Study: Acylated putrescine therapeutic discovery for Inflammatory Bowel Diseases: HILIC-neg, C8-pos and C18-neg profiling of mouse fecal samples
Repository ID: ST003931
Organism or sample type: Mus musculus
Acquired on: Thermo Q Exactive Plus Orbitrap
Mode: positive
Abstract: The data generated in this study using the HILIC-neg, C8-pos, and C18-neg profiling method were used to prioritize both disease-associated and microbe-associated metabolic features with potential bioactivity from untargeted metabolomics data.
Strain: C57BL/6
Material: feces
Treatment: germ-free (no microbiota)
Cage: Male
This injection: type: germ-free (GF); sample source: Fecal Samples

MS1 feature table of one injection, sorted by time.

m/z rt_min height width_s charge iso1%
619.206 7.86 2.6e5 6 - -
409.382 7.87 7.7e5 5 1 35
549.162 7.87 5.7e5 7 - -
655.490 7.87 4.0e5 4 1 44
594.505 7.87 4.0e5 3 1 51
818.594 7.87 3.9e5 7 3 132
725.870 7.88 1.0e6 9 1 45
740.545 7.88 6.7e5 12 1 46
581.453 7.88 5.5e5 9 1 36
738.503 7.88 4.8e5 4 1 47
630.213 7.88 2.6e5 7 - -
549.663 7.88 2.1e5 6 - -
607.448 7.89 5.7e5 7 - -
618.454 7.89 4.6e5 7 2 121
698.510 7.89 2.5e5 5 - -
726.538 7.89 9.0e5 8 - -
650.534 7.89 7.9e5 4 1 43
572.524 7.89 7.6e5 4 1 41
618.705 7.89 6.3e5 7 - -
423.359 7.89 4.6e5 3 1 41
699.510 7.89 2.1e5 5 - -
596.943 7.90 4.8e5 8 - -
548.911 7.90 4.7e5 7 2 81
538.155 7.90 4.2e5 10 2 41
537.904 7.90 3.7e5 7 2 83
652.549 7.90 2.9e5 5 - -
574.482 7.90 2.3e5 6 1 47
706.596 7.90 6.8e5 4 1 52
804.587 7.90 4.3e5 6 - -
804.922 7.90 2.4e5 6 - -
401.377 7.91 7.5e5 3 1 30
607.698 7.91 5.9e5 8 2 46
607.949 7.91 5.3e5 7 - -
554.513 7.91 4.7e5 5 - -
617.513 7.91 3.5e5 4 1 47
1083.713 7.91 3.4e5 3 - -
677.241 7.91 2.6e5 8 - -
416.409 7.91 2.4e5 3 - -
671.559 7.91 2.4e5 4 - -
418.403 7.91 2.3e5 3 - -
